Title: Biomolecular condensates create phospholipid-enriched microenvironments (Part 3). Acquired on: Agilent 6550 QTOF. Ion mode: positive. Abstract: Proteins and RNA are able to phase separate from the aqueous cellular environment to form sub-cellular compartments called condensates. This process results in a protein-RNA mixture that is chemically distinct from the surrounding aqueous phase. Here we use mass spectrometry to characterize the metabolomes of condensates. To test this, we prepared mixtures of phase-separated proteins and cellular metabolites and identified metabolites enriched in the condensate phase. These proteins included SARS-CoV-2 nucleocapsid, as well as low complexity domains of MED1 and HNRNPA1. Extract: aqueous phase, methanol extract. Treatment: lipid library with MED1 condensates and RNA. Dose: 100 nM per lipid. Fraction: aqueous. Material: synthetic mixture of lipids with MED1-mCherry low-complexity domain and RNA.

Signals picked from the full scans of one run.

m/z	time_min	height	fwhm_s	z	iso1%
1062.081	17.41	2.3e3	20	-	-
342.271	17.41	2.0e3	11	-	-
208.133	17.41	1.9e3	13	-	-
289.248	17.43	4.1e3	26	-	-
299.256	17.43	3.5e3	12	-	-
327.079	17.43	2.4e3	17	-	-
1040.099	17.43	2.2e3	22	-	-
181.085	17.43	2.2e3	8	-	-
365.257	17.43	2.2e3	11	-	-
211.170	17.43	2.1e3	17	-	-
254.146	17.43	2.0e3	8	-	-
344.014	17.45	9.3e3	40	-	-
259.197	17.45	4.4e3	34	-	-
373.269	17.45	2.6e3	15	-	-
285.131	17.45	2.1e3	18	-	-
726.028	17.46	7.2e3	42	-	-
704.046	17.46	7.2e3	42	-	-
238.143	17.46	3.6e3	7	-	-
324.002	17.46	3.4e3	43	-	-
638.100	17.46	2.8e3	36	-	-
369.997	17.46	2.6e3	26	-	-
303.227	17.46	2.4e3	17	-	-
314.242	17.46	2.4e3	15	-	-
314.270	17.46	2.1e3	15	-	-
305.283	17.46	1.7e3	10	-	-
275.199	17.46	1.7e3	8	-	-
365.996	17.48	5.4e3	36	-	-
339.225	17.48	4.0e3	71	-	-
273.178	17.48	3.6e3	21	-	-
155.071	17.48	2.0e3	17	-	-
287.123	17.48	1.6e3	7	-	-
769.992	17.50	3.5e3	47	-	-
123.080	17.50	2.4e3	21	-	-
1018.118	17.50	1.9e3	16	-	-
451.231	17.50	1.6e3	9	-	-
507.943	17.51	9.1e3	46	-	-
387.978	17.51	3.4e3	40	-	-
385.132	17.51	3.0e3	58	-	-
191.109	17.51	1.8e3	6	-	-
353.304	17.51	1.7e3	12	-	-
305.246	17.53	3.5e3	44	-	-
278.145	17.53	2.5e3	9	-	-
182.080	17.53	2.0e3	9	-	-
115.085	17.53	1.9e3	13	-	-
377.303	17.53	1.6e3	16	-	-
299.229	17.55	6.5e3	21	-	-
705.049	17.55	2.4e3	18	-	-
183.138	17.55	1.8e3	9	-	-
198.988	17.55	1.6e3	5	-	-
302.020	17.56	5.6e3	39	-	-
331.223	17.56	2.8e3	8	-	-
301.250	17.56	2.2e3	6	-	-
266.180	17.56	2.0e3	8	-	-
313.195	17.58	5.0e3	13	-	-
696.101	17.58	4.3e3	98	-	-
193.122	17.58	2.2e3	26	-	-
341.274	17.59	4.7e3	52	-	-
718.082	17.59	3.6e3	94	-	-
229.146	17.59	3.0e3	9	-	-
471.977	17.59	2.8e3	41	-	-
278.265	17.59	2.7e3	32	-	-
281.207	17.59	2.7e3	8	-	-
109.101	17.59	2.6e3	11	-	-
195.067	17.59	2.1e3	9	-	-
748.010	17.61	6.1e3	42	-	-
300.256	17.61	1.9e3	25	-	-
343.257	17.63	4.2e3	39	-	-
195.137	17.63	3.1e3	36	-	-
727.030	17.63	2.7e3	22	-	-
155.107	17.63	2.2e3	22	-	-
336.077	17.63	2.1e3	12	-	-
443.337	17.63	1.6e3	7	-	-
296.210	17.64	4.9e3	29	-	-
529.925	17.64	2.6e3	28	-	-
397.342	17.64	2.3e3	45	-	-
285.107	17.64	2.3e3	14	-	-
270.143	17.64	2.0e3	18	-	-
508.946	17.64	1.9e3	12	-	-
473.265	17.66	9.3e3	150	-	-
393.297	17.66	4.1e3	98	-	-
328.254	17.66	2.3e3	28	-	-
292.278	17.68	2.2e3	19	-	-
341.269	17.69	4.3e3	9	-	-
261.239	17.69	3.2e3	25	-	-
167.079	17.71	6.3e3	104	-	-
285.241	17.71	3.5e3	14	-	-
355.224	17.71	3.2e3	32	-	-
753.078	17.71	3.1e3	81	-	-
148.998	17.71	3.0e3	40	-	-
343.294	17.71	2.7e3	22	-	-
197.080	17.71	2.6e3	37	-	-
250.186	17.71	2.4e3	30	-	-
373.271	17.71	2.1e3	5	-	-
309.280	17.71	1.9e3	14	-	-
309.239	17.73	3.9e3	7	-	-
267.231	17.73	2.3e3	37	-	-
120.987	17.74	8.7e3	71	-	-
343.186	17.74	2.3e3	8	-	-
133.097	17.76	1.8e4	20	-	-
283.263	17.76	5.2e3	55	-	-
227.128	17.76	3.0e3	22	-	-
401.210	17.76	2.2e3	28	-	-
353.083	17.76	2.2e3	22	-	-
239.090	17.76	2.1e3	5	-	-
357.275	17.78	3.4e3	8	-	-
280.206	17.78	3.0e3	56	-	-
204.124	17.78	2.7e3	16	-	-
372.262	17.78	2.7e3	8	-	-
275.166	17.78	2.6e3	6	-	-
290.145	17.78	2.0e3	8	-	-
273.110	17.78	2.0e3	6	-	-
171.102	17.78	2.0e3	10	-	-
289.250	17.79	3.3e3	9	-	-
273.176	17.79	3.0e3	26	-	-
289.214	17.79	2.1e3	5	-	-
159.001	17.81	1.1e4	66	-	-
739.062	17.81	1.1e4	105	-	-
598.956	17.81	3.2e3	68	-	-
344.225	17.81	2.7e3	26	-	-
233.190	17.81	2.4e3	35	-	-
298.208	17.81	1.9e3	11	-	-
369.342	17.81	1.7e3	10	-	-
455.063	17.83	4.3e3	72	-	-
287.198	17.83	3.9e3	52	-	-
289.175	17.83	3.5e3	89	-	-
323.007	17.83	3.5e3	52	-	-
474.268	17.83	2.9e3	95	-	-
205.046	17.83	2.7e3	25	-	-
323.260	17.83	2.4e3	9	-	-
360.906	17.83	2.2e3	7	-	-
115.086	17.83	2.1e3	9	-	-
361.022	17.83	2.1e3	16	-	-
147.113	17.84	3.6e4	29	1	10
263.199	17.84	5.8e3	88	-	-
65.018	17.84	3.2e3	79	-	-
451.168	17.84	2.1e3	8	-	-
387.286	17.84	1.9e3	10	-	-
297.171	17.84	1.8e3	8	-	-
105.996	17.86	1.1e4	72	-	-
305.250	17.86	3.6e3	12	-	-
292.960	17.86	3.4e3	45	-	-
308.300	17.86	2.1e3	14	-	-
241.004	17.88	2.1e4	58	-	-
366.997	17.88	6.9e3	54	-	-
463.168	17.88	3.6e3	69	-	-
219.936	17.88	3.0e3	75	-	-
345.202	17.88	2.9e3	7	-	-
181.085	17.88	2.8e3	29	-	-
336.078	17.88	2.3e3	28	-	-
187.999	17.89	1.5e4	63	-	-
501.006	17.89	6.4e3	68	-	-
271.003	17.89	4.3e3	54	-	-
371.288	17.89	3.7e3	14	-	-
331.223	17.89	2.6e3	13	-	-
331.025	17.89	2.2e3	26	-	-
148.982	17.89	2.2e3	23	-	-
343.224	17.91	7.6e3	54	-	-
199.170	17.91	5.1e3	66	-	-
313.273	17.91	4.1e3	11	-	-
220.934	17.91	3.0e3	35	-	-
212.176	17.91	2.0e3	16	-	-
717.080	17.93	1.3e4	118	-	-
477.045	17.93	7.3e3	61	-	-
352.005	17.93	4.3e3	47	-	-
576.973	17.93	4.0e3	76	-	-
317.206	17.93	3.1e3	8	-	-
328.255	17.93	2.8e3	27	-	-
762.044	17.93	2.5e3	57	-	-
181.123	17.93	2.2e3	13	-	-
226.988	17.94	2.1e4	57	-	-
775.060	17.94	2.9e3	64	-	-
371.196	17.94	2.4e3	14	-	-
123.081	17.94	2.2e3	30	-	-
383.031	17.94	2.1e3	8	-	-
297.131	17.94	2.1e3	10	-	-
218.937	17.96	2.4e4	92	-	-
76.997	17.96	1.5e4	83	-	-
313.064	17.96	5.9e3	64	-	-
289.247	17.96	3.9e3	16	-	-
493.040	17.96	3.4e3	57	-	-
254.982	17.96	2.8e3	57	-	-
469.078	17.96	2.6e3	59	-	-
531.003	17.96	2.6e3	36	-	-
434.008	17.96	2.3e3	20	-	-
338.065	17.98	2.4e4	126	-	-
457.042	17.98	6.4e3	73	-	-
309.170	17.98	5.8e3	29	-	-
241.179	17.98	5.2e3	103	-	-
341.020	17.98	4.6e3	63	-	-
185.117	17.98	3.3e3	48	-	-
323.156	17.98	2.6e3	7	-	-
360.046	17.99	1.4e4	112	-	-
304.965	17.99	4.5e3	58	-	-
515.008	17.99	4.5e3	42	-	-
189.001	17.99	3.6e3	61	-	-
256.999	17.99	3.3e3	55	-	-
198.985	17.99	3.2e3	22	-	-
341.241	17.99	2.6e3	8	-	-
287.124	17.99	2.2e3	10	-	-
351.002	18.01	3.6e4	50	-	-
403.008	18.01	2.0e4	68	-	-
284.994	18.01	1.4e4	59	-	-
433.005	18.01	1.3e4	46	-	-
395.042	18.02	1.7e4	69	-	-
289.141	18.02	9.6e3	121	1	28
761.044	18.02	7.1e3	78	-	-
463.029	18.02	6.5e3	52	-	-
382.169	18.02	4.8e3	72	-	-
323.218	18.02	3.7e3	95	-	-
326.939	18.02	2.5e3	46	-	-
211.170	18.02	2.1e3	20	-	-
331.261	18.02	2.0e3	9	-	-
243.166	18.02	1.9e3	10	-	-
355.150	18.04	2.0e4	91	-	-
695.098	18.04	1.5e4	140	-	-
128.954	18.04	9.9e3	69	-	-
783.026	18.04	6.6e3	70	-	-
184.968	18.04	6.4e3	80	-	-
339.066	18.04	5.7e3	105	-	-
281.137	18.04	5.4e3	106	-	-
449.000	18.04	5.2e3	40	-	-
559.049	18.04	4.0e3	48	-	-
711.408	18.04	3.8e3	88	-	-
271.226	18.04	3.6e3	55	-	-
202.991	18.04	2.8e3	51	-	-
178.018	18.04	2.1e3	11	-	-
231.061	18.06	1.6e4	103	-	-
122.096	18.06	7.7e3	124	-	-
240.919	18.06	6.6e3	71	-	-
144.985	18.06	5.8e3	63	-	-
88.978	18.06	5.6e3	80	-	-
321.166	18.06	2.9e3	4	-	-
360.906	18.06	2.1e3	24	-	-
179.143	18.06	1.8e3	12	-	-
451.230	18.06	1.8e3	13	-	-
62.981	18.07	8.0e3	68	-	-
479.024	18.07	7.1e3	66	-	-
437.153	18.07	6.3e3	72	-	-
349.271	18.07	4.0e3	94	-	-
289.214	18.07	2.6e3	13	-	-
314.270	18.07	2.6e3	17	-	-
340.081	18.07	1.7e3	11	-	-
425.289	18.09	1.8e4	114	1	32
270.002	18.09	1.7e4	54	-	-
345.167	18.09	1.2e4	119	-	-
232.952	18.09	7.0e3	81	-	-
313.148	18.09	3.6e3	12	-	-
361.046	18.09	3.5e3	83	-	-
286.208	18.09	2.9e3	50	-	-
567.015	18.09	2.4e3	29	-	-
519.155	18.09	2.0e3	16	-	-
382.028	18.11	7.6e3	74	-	-
429.186	18.11	7.2e3	84	-	-
154.975	18.11	6.9e3	74	-	-
335.128	18.11	6.5e3	75	-	-
485.011	18.11	6.4e3	55	-	-
300.885	18.11	5.9e3	81	-	-
396.045	18.11	2.8e3	63	-	-
363.287	18.11	2.7e3	90	-	-
171.102	18.11	2.2e3	17	-	-
231.096	18.11	1.8e3	8	-	-
365.094	18.12	1.3e4	152	-	-
332.185	18.12	1.2e4	131	-	-
295.153	18.12	5.0e3	10	-	-
259.199	18.12	3.9e3	29	-	-
321.274	18.12	3.0e3	62	-	-
243.195	18.12	2.8e3	19	-	-
451.169	18.12	2.3e3	10	-	-
316.161	18.14	2.0e4	114	-	-
266.915	18.14	2.5e3	58	-	-
276.162	18.14	2.4e3	13	-	-
344.222	18.14	2.4e3	13	-	-
356.324	18.14	2.1e3	7	-	-
300.253	18.14	2.0e3	7	-	-
231.136	18.14	1.9e3	12	-	-
248.135	18.16	2.0e4	110	-	-
397.160	18.16	1.2e4	78	-	-
299.223	18.16	8.2e3	58	-	-
300.939	18.16	4.5e3	51	-	-
222.962	18.16	3.8e3	73	-	-
321.205	18.16	3.6e3	88	-	-
382.886	18.16	3.3e3	67	-	-
740.063	18.16	3.3e3	87	-	-
479.163	18.16	2.8e3	47	-	-
228.984	18.16	2.5e3	29	-	-
208.132	18.16	2.2e3	8	-	-
375.215	18.17	4.1e3	97	-	-
289.106	18.17	3.5e3	82	-	-
355.224	18.17	3.0e3	32	-	-
275.198	18.17	2.8e3	64	-	-
404.011	18.17	2.6e3	46	-	-
230.174	18.17	2.2e3	8	-	-
381.165	18.19	1.7e4	91	-	-
244.934	18.19	1.0e4	101	-	-
339.155	18.19	4.2e3	73	-	-
217.105	18.19	4.0e3	70	-	-
353.083	18.19	2.3e3	12	-	-
292.279	18.19	1.9e3	12	-	-
140.959	18.21	1.6e4	76	-	-
249.145	18.21	5.6e3	104	-	-
731.096	18.21	4.2e3	85	-	-
292.919	18.21	3.7e3	76	-	-
148.983	18.21	2.7e3	6	-	-
636.942	18.21	2.2e3	35	-	-
301.142	18.22	3.5e4	119	-	-
327.254	18.22	1.0e4	146	-	-
369.167	18.22	8.2e3	64	-	-
419.241	18.22	7.3e3	88	-	-
185.156	18.22	4.1e3	74	-	-
404.922	18.22	3.3e3	58	-	-
245.079	18.22	3.2e3	69	-	-
471.058	18.22	3.2e3	78	-	-
162.941	18.22	2.9e3	42	-	-
289.214	18.22	2.6e3	13	-	-
554.991	18.22	2.5e3	59	-	-
154.049	18.22	2.3e3	11	-	-
397.340	18.22	2.1e3	16	-	-
115.039	18.22	2.1e3	8	-	-
309.279	18.22	2.1e3	26	-	-
680.422	18.24	6.0e3	99	-	-
259.017	18.24	5.9e3	71	-	-
198.984	18.24	3.3e3	40	-	-
285.108	18.24	2.9e3	50	-	-
285.132	18.24	2.8e3	28	-	-
353.170	18.24	2.7e3	31	-	-
308.226	18.24	1.7e3	5	-	-
177.014	18.26	2.4e4	94	-	-
313.236	18.26	1.5e4	138	-	-
363.178	18.26	1.3e4	117	-	-
303.157	18.26	4.3e3	97	-	-
253.107	18.26	4.1e3	80	-	-
273.180	18.26	4.1e3	52	-	-
319.225	18.26	4.0e3	91	-	-
207.100	18.26	3.8e3	61	-	-
398.164	18.26	2.6e3	65	-	-
261.185	18.26	1.9e3	10	-	-
261.111	18.27	9.7e3	107	-	-
233.079	18.27	7.6e3	105	-	-
140.068	18.27	7.5e3	73	-	-
709.114	18.27	5.0e3	104	-	-
341.270	18.27	4.7e3	24	-	-
323.257	18.27	3.2e3	89	-	-
354.244	18.27	2.7e3	12	-	-
270.143	18.27	2.3e3	9	-	-
297.131	18.29	2.2e3	7	-	-
340.081	18.29	2.1e3	7	-	-
153.063	18.31	7.7e3	101	-	-
687.132	18.31	6.1e3	111	-	-
314.239	18.31	3.9e3	81	-	-
271.226	18.31	3.2e3	42	-	-
401.209	18.31	2.2e3	15	-	-
259.203	18.32	4.0e3	5	-	-
305.208	18.32	3.3e3	92	-	-
349.234	18.32	3.0e3	92	-	-
81.031	18.34	1.2e4	114	-	-
305.173	18.34	8.0e3	90	-	-
356.153	18.34	4.6e3	81	-	-
264.243	18.34	2.7e3	48	-	-
341.242	18.34	2.7e3	7	-	-
202.991	18.34	2.3e3	13	-	-
232.064	18.34	2.2e3	8	-	-
374.063	18.36	5.8e3	81	-	-
665.150	18.36	5.0e3	112	-	-
265.142	18.36	4.8e3	104	-	-
273.220	18.36	4.3e3	12	-	-
261.145	18.36	4.1e3	92	-	-
391.210	18.36	3.5e3	92	-	-
413.190	18.36	3.2e3	81	-	-
141.065	18.36	3.0e3	74	-	-
211.170	18.36	2.4e3	10	-	-
285.206	18.37	1.3e4	129	-	-
387.075	18.37	7.1e3	89	-	-
263.163	18.37	4.2e3	101	-	-
288.158	18.37	3.7e3	87	-	-
319.261	18.37	3.3e3	73	-	-
297.240	18.39	1.0e4	139	-	-
278.903	18.39	9.0e3	96	-	-
715.489	18.39	8.7e3	137	-	-
278.146	18.39	4.5e3	43	-	-
217.082	18.39	3.5e3	94	-	-
256.192	18.39	3.3e3	95	-	-
215.164	18.39	2.7e3	31	-	-
308.301	18.39	2.3e3	28	-	-
292.160	18.41	5.1e3	80	-	-
318.915	18.41	3.7e3	43	-	-
336.927	18.41	3.5e3	75	-	-
275.236	18.41	3.4e3	44	-	-
220.934	18.41	2.3e3	24	-	-
300.254	18.41	2.1e3	9	-	-
361.021	18.41	1.8e3	12	-	-
679.418	18.42	1.2e4	98	-	-
291.193	18.42	7.7e3	128	-	-
364.182	18.42	3.1e3	86	-	-
322.294	18.42	2.9e3	57	-	-
748.483	18.42	2.9e3	50	-	-
323.155	18.42	2.7e3	7	-	-
451.317	18.42	2.7e3	20	-	-
309.280	18.42	2.5e3	14	-	-
397.268	18.42	2.1e3	8	-	-
275.167	18.44	4.2e3	61	-	-
